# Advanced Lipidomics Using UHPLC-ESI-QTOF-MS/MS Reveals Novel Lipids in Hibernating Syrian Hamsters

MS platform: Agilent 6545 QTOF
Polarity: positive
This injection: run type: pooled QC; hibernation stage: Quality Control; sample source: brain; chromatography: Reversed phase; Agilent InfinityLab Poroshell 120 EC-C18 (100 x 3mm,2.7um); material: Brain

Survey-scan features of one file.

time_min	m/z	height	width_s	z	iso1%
12.94	1054.819	1.7e3	8	1	67
12.94	900.747	9.2e2	9	-	-
12.96	831.718	2.1e3	9	1	59
12.96	818.591	8.7e2	40	-	-
12.96	226.991	8.4e2	10	-	-
12.96	838.757	7.4e2	18	-	-
12.98	738.743	2.3e3	6	1	52
12.98	300.202	2.0e3	371	-	-
12.98	481.461	2.0e3	5	-	-
12.98	962.910	1.6e3	9	1	76
12.98	399.357	8.6e2	25	-	-
12.98	498.400	7.7e2	21	-	-
12.98	909.750	7.7e2	10	-	-
12.98	608.607	7.4e2	21	-	-
12.99	782.770	2.1e3	6	1	56
12.99	767.689	1.5e3	26	-	-
12.99	724.719	1.5e3	9	1	45
12.99	691.563	1.4e3	7	-	-
12.99	746.699	9.5e2	5	-	-
12.99	752.677	7.6e2	12	-	-
13.01	711.661	8.7e3	6	1	52
13.01	1466.416	8.3e3	5	1	123
13.01	897.750	6.6e3	12	1	54
13.01	1465.415	5.6e3	6	-	-
13.01	670.634	3.1e3	7	1	50
13.01	675.589	2.6e3	7	1	50
13.01	1424.388	1.7e3	4	1	127
13.01	867.776	7.7e2	8	-	-
13.03	603.534	3.6e3	6	1	53
13.03	1480.021	2.3e3	5	1	95
13.03	1458.040	2.0e3	5	1	90
13.03	907.807	1.9e3	19	1	67
13.03	876.860	1.3e3	5	1	76
13.03	1004.803	1.2e3	12	1	72
13.03	1502.003	1.2e3	4	1	105
13.03	1523.985	1.1e3	4	-	-
13.03	110.084	9.4e2	56	-	-
13.03	493.420	7.9e2	220	-	-
13.03	374.328	7.5e2	20	-	-
13.04	167.154	2.0e3	360	-	-
13.04	860.817	1.6e3	4	-	-
13.04	1030.819	1.3e3	12	1	62
13.04	1406.449	1.3e3	4	1	107
13.04	465.388	8.7e2	41	-	-
13.04	935.777	7.8e2	7	-	-
13.06	857.729	1.4e3	15	-	-
13.06	1041.829	1.2e3	11	1	68
13.08	856.724	1.2e3	16	-	-
13.08	370.387	8.3e2	328	-	-
13.08	716.551	7.6e2	320	-	-
13.09	921.743	3.7e3	5	1	76
13.09	880.718	2.9e3	4	1	73
13.09	819.718	2.6e3	13	1	57
13.09	901.648	1.2e3	4	-	-
13.09	778.691	1.1e3	14	-	-
13.09	178.134	1.1e3	338	-	-
13.11	679.671	3.0e3	21	1	56
13.13	184.170	4.1e3	380	-	-
13.13	226.991	1.1e3	14	-	-
13.13	804.707	7.5e2	7	-	-
13.14	845.734	2.1e3	10	1	55
13.14	681.651	1.0e3	38	1	62
13.14	403.234	9.2e2	235	-	-
13.14	372.321	8.5e2	75	-	-
13.16	1539.433	3.9e3	5	1	151
13.16	1499.407	1.9e3	5	1	99
13.16	752.759	1.3e3	6	-	-
13.16	327.382	1.3e3	346	-	-
13.16	796.785	9.3e2	13	-	-
13.18	761.600	1.2e3	11	1	47
13.18	129.109	1.0e3	323	-	-
13.19	781.703	5.0e3	8	1	54
13.19	740.676	2.8e3	7	1	52
13.19	725.676	2.7e3	6	1	56
13.19	684.650	1.0e3	8	1	55
13.19	689.606	9.6e2	7	-	-
13.19	764.759	8.6e2	12	-	-
13.21	1112.904	1.2e3	9	1	71
13.21	745.631	9.1e2	8	-	-
13.23	807.719	4.7e3	7	1	50
13.23	693.687	4.0e3	21	1	52
13.23	766.692	1.8e3	9	-	-
13.23	1086.888	8.3e2	11	1	75
13.23	771.647	7.8e2	14	-	-
13.24	468.389	4.8e3	424	-	-
13.24	870.741	1.9e3	15	1	84
13.24	891.670	1.1e3	12	1	63
13.24	447.346	9.5e2	283	-	-
13.24	461.287	7.8e2	42	-	-
13.26	833.735	6.0e3	13	1	60
13.26	877.845	1.8e3	9	1	62
13.26	875.694	1.2e3	13	-	-
13.26	797.663	9.5e2	14	-	-
13.26	813.638	9.4e2	12	1	60
13.28	792.709	2.7e3	9	1	65
13.29	925.777	5.9e3	13	1	53
13.29	951.758	5.8e3	5	1	80
13.29	197.081	2.9e3	4	-	-
13.29	910.735	1.2e3	4	-	-
13.29	886.767	9.8e2	17	-	-
13.31	818.724	1.5e3	12	-	-
13.31	884.752	1.0e3	18	-	-
13.31	167.964	9.8e2	45	-	-
13.31	823.679	8.5e2	10	-	-
13.31	896.771	8.2e2	5	-	-
13.32	859.750	4.2e3	12	1	54
13.32	937.797	2.8e3	7	1	65
13.32	1613.452	2.6e3	5	1	139
13.32	1575.426	1.2e3	4	-	-
13.32	695.672	1.1e3	20	-	-
13.32	1573.430	1.1e3	4	-	-
13.32	645.497	8.6e2	299	-	-
13.34	766.775	2.3e3	7	1	46
13.34	935.839	1.1e3	27	1	87
13.34	961.796	1.0e3	5	-	-
13.34	413.266	9.5e2	72	-	-
13.36	795.719	5.7e3	13	1	45
13.36	1032.835	2.1e3	10	1	68
13.36	810.801	1.7e3	8	1	51
13.36	749.641	1.2e3	6	1	63
13.36	862.833	1.1e3	4	-	-
13.36	775.623	8.5e2	13	-	-
13.36	905.684	8.0e2	12	1	60
13.36	920.763	7.9e2	5	-	-
13.37	754.692	2.6e3	13	1	47
13.37	703.620	2.6e3	6	1	40
13.37	719.595	1.4e3	6	-	-
13.37	480.989	1.2e3	330	-	-
13.37	1006.819	1.0e3	8	1	60
13.39	739.692	7.1e3	6	1	54
13.39	698.665	2.6e3	6	1	43
13.39	888.849	2.4e3	6	1	67
13.39	885.763	1.6e3	17	-	-
13.39	1005.953	9.6e2	18	1	93
13.39	453.430	8.5e2	4	-	-
13.41	821.734	4.8e3	13	1	64
13.41	904.890	1.8e3	12	1	60
13.41	880.800	9.2e2	11	1	73
13.41	785.663	9.2e2	15	-	-
13.41	801.637	8.6e2	13	-	-
13.41	537.528	7.5e2	5	-	-
13.42	780.708	2.2e3	13	-	-
13.42	707.701	1.8e3	20	1	63
13.44	827.653	1.0e3	12	-	-
13.46	847.749	6.0e3	14	1	68
13.46	806.722	2.3e3	13	-	-
13.46	811.678	1.3e3	10	1	55
13.46	608.385	1.1e3	335	-	-
13.46	991.829	9.7e2	11	1	74
13.46	393.008	8.4e2	26	-	-
13.46	345.232	8.3e2	16	-	-
13.47	393.298	8.4e2	51	-	-
13.49	873.766	2.8e3	16	1	66
13.49	741.654	1.9e3	6	1	51
13.49	832.738	1.2e3	12	-	-
13.51	1687.471	1.4e3	5	1	159
13.51	213.045	1.4e3	322	-	-
13.51	903.726	1.2e3	11	1	49
13.52	392.288	1.1e3	335	-	-
13.54	185.014	2.6e3	331	-	-
13.56	780.790	1.3e3	9	1	51
13.56	709.682	1.1e3	29	1	54
13.57	768.707	6.5e3	8	1	50
13.57	789.635	2.3e3	8	1	57
13.59	153.139	5.3e3	366	-	-
13.59	753.708	3.4e3	6	1	61
13.59	773.661	2.1e3	10	1	58
13.59	712.680	9.8e2	5	-	-
13.59	792.791	9.0e2	14	-	-
13.61	888.850	8.0e2	4	-	-
13.61	477.368	8.0e2	304	-	-
13.62	794.723	4.2e3	10	-	-
13.62	815.652	1.6e3	11	1	65
13.64	825.693	2.2e3	11	1	56
13.64	799.678	2.1e3	10	1	46
13.66	939.801	8.6e3	20	1	60
13.66	913.796	5.5e3	7	1	66
13.66	963.812	3.2e3	6	1	73
13.66	905.875	3.1e3	10	1	66
13.66	898.782	2.3e3	7	1	67
13.66	919.710	1.1e3	9	1	69
13.66	443.345	1.0e3	351	-	-
13.66	922.786	1.0e3	4	1	85
13.66	877.726	7.9e2	7	-	-
13.66	461.286	7.5e2	272	-	-
13.67	887.780	5.9e3	15	1	71
13.67	820.738	4.4e3	12	-	-
13.67	937.797	3.4e3	5	1	73
13.67	721.717	2.1e3	21	1	63
13.67	841.668	1.5e3	12	1	56
13.67	872.770	1.4e3	8	-	-
13.67	465.387	8.0e2	9	-	-
13.67	699.639	7.6e2	5	-	-
13.69	846.754	2.2e3	14	-	-
13.69	963.869	9.6e2	37	-	-
13.69	851.710	9.5e2	14	1	72
13.71	867.683	9.1e2	12	1	68
13.72	953.813	1.7e3	21	1	70
13.72	395.356	1.1e3	348	-	-
13.72	419.275	9.1e2	333	-	-
